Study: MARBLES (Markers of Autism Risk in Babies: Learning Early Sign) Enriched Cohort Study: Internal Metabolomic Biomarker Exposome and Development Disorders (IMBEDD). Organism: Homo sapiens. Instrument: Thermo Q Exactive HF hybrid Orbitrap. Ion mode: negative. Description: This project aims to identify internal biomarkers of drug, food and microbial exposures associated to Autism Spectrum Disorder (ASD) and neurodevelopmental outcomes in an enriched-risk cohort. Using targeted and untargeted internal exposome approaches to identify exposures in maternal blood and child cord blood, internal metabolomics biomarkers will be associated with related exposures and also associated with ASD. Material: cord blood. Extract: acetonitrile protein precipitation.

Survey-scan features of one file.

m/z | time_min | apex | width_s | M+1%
346.818 | 0.70 | 1.0e6 | 3 | -
204.067 | 0.70 | 9.1e5 | 6 | -
419.000 | 0.70 | 8.7e5 | 8 | -
541.248 | 0.70 | 7.0e5 | 4 | -
240.585 | 0.70 | 7.0e5 | 6 | -
445.191 | 0.70 | 6.7e5 | 6 | -
269.088 | 0.70 | 1.8e7 | 2 | 10
102.957 | 0.70 | 1.6e7 | 6 | -
117.211 | 0.70 | 4.8e6 | 2 | -
182.046 | 0.70 | 3.6e6 | 8 | -
228.903 | 0.70 | 2.3e6 | 4 | -
118.931 | 0.70 | 2.3e6 | 5 | -
117.232 | 0.70 | 2.2e6 | 3 | -
117.190 | 0.70 | 2.1e6 | 2 | -
211.083 | 0.70 | 2.0e6 | 3 | -
288.859 | 0.70 | 1.9e6 | 4 | -
274.105 | 0.70 | 1.8e6 | 3 | -
221.084 | 0.70 | 1.7e6 | 6 | -
304.833 | 0.70 | 1.6e6 | 4 | -
179.058 | 0.70 | 1.6e6 | 2 | -
302.836 | 0.70 | 1.5e6 | 4 | -
289.124 | 0.70 | 1.3e6 | 2 | -
443.175 | 0.70 | 1.3e6 | 6 | -
247.585 | 0.70 | 1.2e6 | 3 | -
282.958 | 0.70 | 1.2e6 | 3 | -
283.104 | 0.70 | 1.1e6 | 2 | -
268.105 | 0.70 | 8.1e5 | 7 | -
117.169 | 0.70 | 7.8e5 | 2 | -
278.096 | 0.70 | 7.5e5 | 2 | -
129.056 | 0.71 | 6.1e7 | 8 | 6
115.040 | 0.71 | 5.5e6 | 11 | -
263.131 | 0.71 | 5.3e6 | 4 | 38
521.222 | 0.71 | 3.6e6 | 5 | 31
116.973 | 0.71 | 2.2e6 | 5 | -
153.020 | 0.71 | 2.0e6 | 5 | -
270.120 | 0.71 | 1.7e6 | 4 | 52
273.080 | 0.71 | 1.2e6 | 3 | -
244.060 | 0.71 | 1.2e6 | 4 | -
120.928 | 0.71 | 9.9e5 | 3 | -
372.821 | 0.71 | 7.4e5 | 3 | -
135.045 | 0.71 | 6.8e5 | 2 | -
260.107 | 0.71 | 1.8e7 | 4 | 30
172.992 | 0.71 | 6.2e6 | 6 | 9
117.212 | 0.71 | 5.9e6 | 3 | -
104.954 | 0.71 | 5.4e6 | 6 | -
214.596 | 0.71 | 5.0e6 | 5 | -
399.149 | 0.71 | 3.9e6 | 5 | 22
128.053 | 0.71 | 3.4e6 | 4 | -
240.084 | 0.71 | 2.3e6 | 13 | -
117.232 | 0.71 | 2.2e6 | 4 | -
469.227 | 0.71 | 1.7e6 | 3 | -
328.163 | 0.71 | 1.4e6 | 5 | -
368.126 | 0.71 | 1.2e6 | 9 | -
118.970 | 0.71 | 9.7e5 | 3 | -
246.874 | 0.71 | 9.6e5 | 4 | -
89.030 | 0.71 | 8.3e5 | 3 | -
220.076 | 0.71 | 6.8e5 | 2 | -
157.012 | 0.72 | 7.8e6 | 5 | -
303.109 | 0.72 | 6.2e6 | 4 | 32
117.215 | 0.72 | 2.4e6 | 1 | -
385.170 | 0.72 | 2.0e6 | 4 | 30
335.088 | 0.72 | 1.9e6 | 4 | -
312.865 | 0.72 | 1.5e6 | 2 | -
288.122 | 0.72 | 1.4e6 | 3 | -
296.891 | 0.72 | 1.4e6 | 3 | -
289.102 | 0.72 | 1.2e6 | 3 | -
151.040 | 0.72 | 1.2e6 | 9 | -
117.235 | 0.72 | 1.2e6 | 3 | -
298.888 | 0.72 | 1.1e6 | 3 | -
401.165 | 0.72 | 1.1e6 | 9 | -
107.050 | 0.72 | 1.0e6 | 3 | -
172.942 | 0.72 | 9.9e5 | 3 | -
283.021 | 0.72 | 9.4e5 | 3 | -
240.089 | 0.72 | 8.2e5 | 3 | -
261.042 | 0.72 | 7.4e5 | 3 | -
397.133 | 0.72 | 7.1e5 | 3 | -
181.051 | 0.72 | 7.0e5 | 7 | -
195.067 | 0.72 | 6.8e5 | 3 | -
187.007 | 0.72 | 8.3e7 | 4 | 7
212.003 | 0.72 | 2.8e7 | 6 | 11
117.213 | 0.72 | 5.6e6 | 1 | -
203.002 | 0.72 | 2.8e6 | 5 | -
170.945 | 0.72 | 2.2e6 | 4 | -
171.028 | 0.72 | 2.0e6 | 4 | -
230.997 | 0.72 | 1.4e6 | 4 | -
245.049 | 0.72 | 1.3e6 | 4 | -
306.920 | 0.72 | 1.2e6 | 3 | -
431.211 | 0.72 | 1.2e6 | 5 | -
287.115 | 0.72 | 1.1e6 | 3 | -
225.000 | 0.72 | 9.9e5 | 4 | -
171.078 | 0.72 | 9.9e5 | 5 | -
261.105 | 0.72 | 9.4e5 | 3 | -
314.862 | 0.72 | 8.1e5 | 3 | -
131.072 | 0.72 | 8.0e5 | 5 | -
292.987 | 0.72 | 8.0e5 | 3 | -
427.180 | 0.73 | 1.1e7 | 4 | 24
192.049 | 0.73 | 4.8e6 | 4 | 12
295.112 | 0.73 | 2.3e6 | 3 | 37
157.087 | 0.73 | 2.2e6 | 4 | -
238.932 | 0.73 | 2.2e6 | 4 | -
117.192 | 0.73 | 2.1e6 | 2 | -
511.291 | 0.73 | 1.6e6 | 4 | 36
262.123 | 0.73 | 1.5e6 | 2 | -
471.243 | 0.73 | 1.3e6 | 3 | -
174.056 | 0.73 | 1.3e6 | 3 | -
159.103 | 0.73 | 1.2e6 | 4 | -
254.906 | 0.73 | 1.2e6 | 4 | -
365.107 | 0.73 | 1.1e6 | 4 | -
252.948 | 0.73 | 9.8e5 | 3 | -
322.894 | 0.73 | 9.3e5 | 3 | -
441.160 | 0.73 | 8.1e5 | 4 | -
184.960 | 0.73 | 7.6e5 | 3 | -
117.170 | 0.73 | 7.5e5 | 2 | -
439.144 | 0.73 | 6.9e5 | 3 | -
383.154 | 0.73 | 6.5e7 | 4 | 20
333.092 | 0.73 | 3.1e7 | 4 | 18
399.185 | 0.73 | 2.3e7 | 3 | 21
239.093 | 0.73 | 5.2e6 | 3 | 13
349.087 | 0.73 | 2.8e6 | 7 | -
117.234 | 0.73 | 1.9e6 | 2 | -
401.080 | 0.73 | 1.7e6 | 4 | 27
198.075 | 0.73 | 1.6e6 | 4 | -
379.098 | 0.73 | 1.4e6 | 4 | -
156.023 | 0.73 | 1.1e6 | 5 | -
525.253 | 0.73 | 1.0e6 | 3 | -
188.072 | 0.73 | 9.2e5 | 2 | -
519.175 | 0.73 | 9.0e5 | 5 | -
123.049 | 0.73 | 9.0e5 | 5 | -
164.957 | 0.73 | 8.9e5 | 6 | -
240.929 | 0.73 | 8.3e5 | 2 | -
380.852 | 0.73 | 6.7e5 | 1 | -
199.007 | 0.73 | 1.2e6 | 4 | -
117.216 | 0.73 | 9.6e5 | 4 | -
271.070 | 0.73 | 8.6e5 | 6 | -
285.990 | 0.73 | 7.3e5 | 5 | -
183.103 | 0.73 | 7.0e5 | 3 | -
415.217 | 0.74 | 1.6e7 | 4 | 22
201.023 | 0.74 | 5.8e6 | 4 | -
116.072 | 0.74 | 3.7e6 | 5 | -
181.064 | 0.74 | 2.0e6 | 5 | -
181.072 | 0.74 | 1.6e6 | 3 | -
213.023 | 0.74 | 1.6e6 | 3 | -
142.975 | 0.74 | 1.1e6 | 14 | -
239.078 | 0.74 | 1.0e6 | 4 | -
529.285 | 0.74 | 9.5e5 | 4 | -
381.138 | 0.74 | 9.4e5 | 4 | -
313.085 | 0.74 | 8.1e5 | 5 | -
154.058 | 0.74 | 6.7e5 | 4 | -
411.185 | 0.74 | 2.7e7 | 5 | 22
413.201 | 0.74 | 1.7e7 | 5 | 24
255.133 | 0.74 | 5.5e6 | 3 | 37
511.274 | 0.74 | 5.2e6 | 3 | 33
117.210 | 0.74 | 4.5e6 | 3 | -
252.110 | 0.74 | 3.8e6 | 3 | -
141.017 | 0.74 | 3.5e6 | 23 | -
513.290 | 0.74 | 3.4e6 | 5 | 20
514.285 | 0.74 | 2.5e6 | 4 | 38
135.031 | 0.74 | 2.3e6 | 7 | -
509.276 | 0.74 | 2.1e6 | 4 | 34
96.960 | 0.74 | 1.7e6 | 3 | -
185.119 | 0.74 | 1.6e6 | 3 | -
145.038 | 0.74 | 1.2e6 | 5 | -
149.061 | 0.74 | 1.2e6 | 3 | -
209.067 | 0.74 | 1.1e6 | 5 | -
217.018 | 0.74 | 8.6e5 | 4 | -
88.041 | 0.74 | 8.6e5 | 5 | -
513.155 | 0.74 | 8.4e5 | 4 | -
249.088 | 0.74 | 7.9e5 | 4 | -
105.019 | 0.74 | 7.2e5 | 4 | -
231.082 | 0.75 | 2.7e7 | 6 | -
225.062 | 0.75 | 1.7e7 | 5 | 8
203.083 | 0.75 | 7.3e6 | 6 | -
179.056 | 0.75 | 6.3e6 | 6 | 8
130.088 | 0.75 | 6.2e6 | 6 | 10
164.072 | 0.75 | 5.2e6 | 6 | 11
115.077 | 0.75 | 2.9e6 | 3 | -
299.070 | 0.75 | 2.5e6 | 5 | -
230.079 | 0.75 | 2.5e6 | 5 | -
505.227 | 0.75 | 1.6e6 | 2 | 41
495.297 | 0.75 | 1.6e6 | 4 | -
117.189 | 0.75 | 1.6e6 | 2 | -
293.049 | 0.75 | 1.5e6 | 5 | -
245.098 | 0.75 | 1.5e6 | 5 | -
117.231 | 0.75 | 1.5e6 | 1 | -
112.052 | 0.75 | 1.5e6 | 5 | -
464.303 | 0.75 | 1.4e6 | 4 | -
425.165 | 0.75 | 1.3e6 | 4 | 31
114.056 | 0.75 | 1.2e6 | 4 | -
369.175 | 0.75 | 1.2e6 | 3 | -
209.005 | 0.75 | 1.1e6 | 23 | -
167.066 | 0.75 | 1.0e6 | 6 | -
543.264 | 0.75 | 1.0e6 | 4 | -
92.035 | 0.75 | 9.0e5 | 5 | -
184.059 | 0.75 | 7.0e5 | 4 | -
112.986 | 0.75 | 2.3e7 | 7 | -
185.077 | 0.75 | 1.0e7 | 6 | -
167.056 | 0.75 | 7.2e6 | 5 | -
229.054 | 0.75 | 6.3e6 | 3 | 12
527.269 | 0.75 | 2.9e6 | 6 | 35
280.125 | 0.75 | 2.0e6 | 6 | -
161.046 | 0.75 | 7.4e5 | 6 | -
417.212 | 0.75 | 7.2e5 | 4 | -
423.149 | 0.75 | 6.6e5 | 4 | -
117.209 | 0.76 | 3.2e6 | 2 | -
180.067 | 0.76 | 2.1e6 | 5 | -
184.073 | 0.76 | 1.0e6 | 5 | -
252.612 | 0.76 | 9.4e5 | 2 | -
267.124 | 0.76 | 2.4e6 | 3 | 17
118.041 | 0.76 | 1.5e6 | 6 | -
204.086 | 0.76 | 9.6e5 | 6 | -
117.191 | 0.76 | 6.6e5 | 1 | -
367.159 | 0.76 | 1.4e7 | 5 | 19
409.170 | 0.76 | 1.5e6 | 6 | -
453.232 | 0.77 | 2.0e6 | 3 | 26
187.134 | 0.77 | 1.2e6 | 4 | -
117.190 | 0.77 | 8.4e5 | 3 | -
91.004 | 0.77 | 2.1e6 | 9 | -
493.245 | 0.78 | 1.1e6 | 6 | 34
165.092 | 0.80 | 1.7e6 | 3 | -
397.206 | 0.80 | 2.8e6 | 8 | 25
117.232 | 0.80 | 7.4e5 | 1 | -
218.950 | 0.83 | 1.3e6 | 7 | -
286.938 | 0.83 | 7.1e5 | 8 | -
234.924 | 0.84 | 9.5e5 | 7 | -
152.978 | 0.84 | 2.5e6 | 11 | 3
236.940 | 0.84 | 9.8e5 | 12 | -
166.994 | 0.85 | 9.4e5 | 10 | -
146.025 | 0.85 | 3.6e6 | 12 | -
220.966 | 0.85 | 1.6e6 | 13 | -
128.981 | 0.85 | 1.0e6 | 9 | -
302.912 | 0.85 | 7.3e5 | 8 | -
112.986 | 0.86 | 2.1e7 | 3 | -
140.986 | 0.86 | 1.5e6 | 7 | -
234.982 | 0.86 | 6.6e5 | 12 | -
127.002 | 0.87 | 7.0e6 | 12 | -
288.953 | 0.87 | 1.1e6 | 13 | -
304.927 | 0.87 | 9.9e5 | 13 | -
329.234 | 0.89 | 9.2e5 | 7 | 20
112.986 | 0.90 | 2.1e7 | 3 | -
143.108 | 0.92 | 6.8e5 | 4 | 10
399.222 | 0.94 | 2.1e6 | 12 | 22
127.001 | 0.95 | 7.9e6 | 6 | -
112.986 | 0.95 | 2.2e7 | 3 | -
117.212 | 0.95 | 6.6e5 | 4 | -
140.986 | 0.96 | 1.5e6 | 8 | -
194.989 | 0.99 | 1.6e6 | 22 | -
112.986 | 1.00 | 2.1e7 | 2 | 3
395.190 | 1.00 | 5.8e6 | 8 | 21
344.980 | 1.00 | 9.1e5 | 11 | -
248.961 | 1.00 | 3.4e6 | 22 | -
316.948 | 1.00 | 1.7e6 | 13 | -
330.964 | 1.00 | 1.2e6 | 12 | -
262.976 | 1.01 | 2.1e6 | 13 | -
276.992 | 1.01 | 1.4e6 | 13 | 8
527.269 | 1.01 | 7.3e5 | 10 | 34
140.986 | 1.02 | 1.4e6 | 2 | -
112.986 | 1.04 | 2.2e7 | 2 | -
180.973 | 1.04 | 3.1e6 | 24 | -
400.910 | 1.04 | 8.6e5 | 14 | -
360.954 | 1.04 | 8.2e5 | 11 | 9
127.001 | 1.04 | 8.5e6 | 7 | -
278.950 | 1.04 | 1.3e6 | 14 | -
346.938 | 1.05 | 1.2e6 | 11 | 8
292.966 | 1.05 | 9.1e5 | 13 | 10
332.922 | 1.05 | 1.9e6 | 14 | 6
112.986 | 1.06 | 2.1e7 | 2 | -
264.935 | 1.08 | 2.3e6 | 16 | -
416.884 | 1.08 | 6.8e5 | 11 | 8
348.896 | 1.10 | 1.2e6 | 11 | -
112.986 | 1.11 | 1.5e7 | 2 | -
196.947 | 1.11 | 1.3e6 | 21 | -
142.975 | 1.11 | 1.4e6 | 15 | -
397.206 | 1.12 | 2.7e6 | 10 | 26
280.909 | 1.12 | 1.3e6 | 11 | -
320.901 | 1.15 | 7.0e5 | 12 | -
128.960 | 1.16 | 6.8e6 | 20 | -
405.193 | 1.19 | 6.6e5 | 16 | -
89.025 | 1.32 | 3.8e6 | 6 | -
112.986 | 1.33 | 4.9e6 | 3 | -
112.986 | 1.42 | 3.7e6 | 8 | -
89.025 | 1.43 | 3.7e6 | 6 | -
91.004 | 1.43 | 1.7e6 | 6 | -
89.025 | 1.46 | 3.6e6 | 1 | -
89.025 | 1.49 | 3.5e6 | 2 | -
89.025 | 1.51 | 3.5e6 | 1 | -
162.968 | 1.54 | 7.2e5 | 112 | -
89.025 | 1.59 | 3.4e6 | 2 | -
94.981 | 1.62 | 1.8e6 | 24 | -
140.986 | 1.62 | 2.8e6 | 40 | -
89.025 | 1.65 | 3.4e6 | 1 | -
91.004 | 1.68 | 1.8e6 | 14 | -
89.025 | 1.69 | 3.4e6 | 3 | -
497.295 | 1.69 | 1.3e6 | 5 | -
112.986 | 1.73 | 2.0e6 | 9 | -
91.004 | 1.73 | 1.7e6 | 7 | -
94.981 | 1.81 | 1.8e6 | 6 | -
89.025 | 1.88 | 3.3e6 | 3 | -
91.004 | 1.89 | 1.6e6 | 2 | -
89.025 | 1.96 | 3.2e6 | 4 | -
89.025 | 2.02 | 3.2e6 | 3 | -
89.025 | 2.07 | 3.3e6 | 8 | 0
91.004 | 2.07 | 1.7e6 | 17 | -
89.025 | 2.19 | 3.1e6 | 6 | -
140.986 | 2.19 | 1.8e6 | 1 | -
91.004 | 2.20 | 1.7e6 | 8 | -
112.986 | 2.22 | 1.5e6 | 3 | -
94.981 | 2.24 | 1.5e6 | 6 | -
89.025 | 2.27 | 3.1e6 | 2 | -
140.986 | 2.27 | 1.9e6 | 1 | -
112.986 | 2.27 | 1.4e6 | 4 | -
89.025 | 2.35 | 3.2e6 | 4 | -
91.004 | 2.37 | 1.6e6 | 7 | -
89.025 | 2.42 | 3.1e6 | 3 | -
89.025 | 2.52 | 3.1e6 | 4 | -
89.025 | 2.54 | 3.0e6 | 2 | -
89.025 | 2.58 | 3.0e6 | 1 | -
89.025 | 2.59 | 2.9e6 | 1 | -
89.025 | 2.61 | 2.9e6 | 1 | -
89.025 | 2.63 | 3.0e6 | 2 | -
89.025 | 2.66 | 3.1e6 | 2 | -
94.981 | 2.66 | 1.5e6 | 24 | -
112.986 | 2.68 | 2.0e6 | 22 | -
89.025 | 2.70 | 3.4e6 | 3 | -
91.004 | 2.71 | 1.6e6 | 57 | -
619.291 | 2.74 | 2.0e6 | 3 | 31
89.025 | 2.76 | 3.3e6 | 3 | -
94.981 | 2.77 | 1.4e6 | 23 | -
300.201 | 2.80 | 7.0e5 | 6 | 17
433.237 | 2.81 | 1.1e6 | 3 | 22
457.237 | 2.83 | 3.7e6 | 3 | 26
271.228 | 2.86 | 6.6e5 | 8 | 20
116.929 | 2.87 | 1.2e6 | 63 | -
319.228 | 2.88 | 1.6e6 | 19 | -
378.242 | 2.89 | 9.0e5 | 7 | 20
420.251 | 2.97 | 1.2e6 | 4 | 26
89.025 | 2.98 | 2.9e6 | 5 | -
112.986 | 2.98 | 2.4e6 | 23 | -
568.363 | 3.00 | 9.4e5 | 26 | 32
459.203 | 3.05 | 1.0e6 | 4 | 25
89.025 | 3.11 | 2.6e6 | 2 | -
112.986 | 3.11 | 2.1e6 | 20 | -
89.025 | 3.14 | 2.5e6 | 2 | -
127.001 | 3.17 | 7.1e5 | 70 | -
249.186 | 3.18 | 6.8e5 | 10 | -
89.025 | 3.21 | 2.4e6 | 2 | -
450.263 | 3.21 | 1.3e6 | 4 | 23
89.025 | 3.23 | 2.4e6 | 2 | -
225.186 | 3.24 | 1.0e6 | 12 | 13
512.300 | 3.26 | 1.3e6 | 6 | 26
524.279 | 3.28 | 6.8e6 | 3 | 30
500.279 | 3.30 | 1.0e7 | 3 | 27
476.279 | 3.30 | 3.7e6 | 4 | 28
119.035 | 3.30 | 2.0e6 | 31 | -
89.025 | 3.31 | 2.4e6 | 16 | -
538.315 | 3.40 | 4.1e6 | 6 | 27
465.305 | 3.40 | 3.2e6 | 3 | 29
552.331 | 3.40 | 8.8e5 | 6 | 28
233.155 | 3.40 | 8.0e5 | 4 | 15
502.294 | 3.42 | 8.9e5 | 4 | 29
612.333 | 3.43 | 1.4e6 | 6 | 36
452.279 | 3.44 | 2.1e6 | 5 | 21
526.294 | 3.44 | 9.7e5 | 4 | 28
297.244 | 3.46 | 8.0e5 | 7 | 22
588.332 | 3.48 | 1.1e7 | 5 | 33
602.347 | 3.48 | 3.0e6 | 4 | 32
299.202 | 3.48 | 1.2e6 | 4 | 21
119.035 | 3.50 | 2.2e6 | 8 | -
251.202 | 3.50 | 7.3e5 | 7 | -
417.286 | 3.53 | 6.6e5 | 8 | 27
478.294 | 3.53 | 1.7e6 | 6 | 27
119.035 | 3.54 | 2.4e6 | 2 | -
89.025 | 3.54 | 2.1e6 | 15 | -
205.160 | 3.56 | 7.0e5 | 4 | -
564.332 | 3.56 | 7.9e6 | 9 | 30
578.348 | 3.56 | 2.0e6 | 9 | 31
119.035 | 3.64 | 2.3e6 | 3 | -
227.202 | 3.68 | 7.9e6 | 5 | 16
273.207 | 3.69 | 2.0e6 | 5 | 16
119.035 | 3.70 | 2.5e6 | 6 | -
323.223 | 3.71 | 8.6e5 | 6 | 23
277.218 | 3.72 | 4.4e6 | 5 | 18
590.347 | 3.76 | 2.0e6 | 9 | 33
327.233 | 3.82 | 1.9e7 | 4 | 23
373.239 | 3.82 | 1.9e6 | 4 | 24
253.218 | 3.83 | 1.8e7 | 5 | 16
299.223 | 3.83 | 4.5e6 | 5 | 17
89.025 | 3.86 | 1.8e6 | 39 | -
541.335 | 3.87 | 3.3e6 | 15 | -
540.331 | 3.90 | 1.3e7 | 14 | -
554.348 | 3.90 | 4.2e6 | 14 | 30
303.233 | 3.92 | 2.6e7 | 4 | 21
349.239 | 3.92 | 2.8e6 | 4 | 22
241.218 | 3.98 | 8.0e5 | 6 | 18
279.233 | 3.99 | 6.3e7 | 5 | 19
375.221 | 3.99 | 1.5e6 | 5 | -
339.255 | 3.99 | 6.7e5 | 5 | 24
325.239 | 3.99 | 1.6e7 | 5 | 22
329.249 | 4.09 | 2.6e6 | 5 | 26
580.363 | 4.10 | 1.2e6 | 15 | 27
267.233 | 4.10 | 6.6e5 | 6 | -
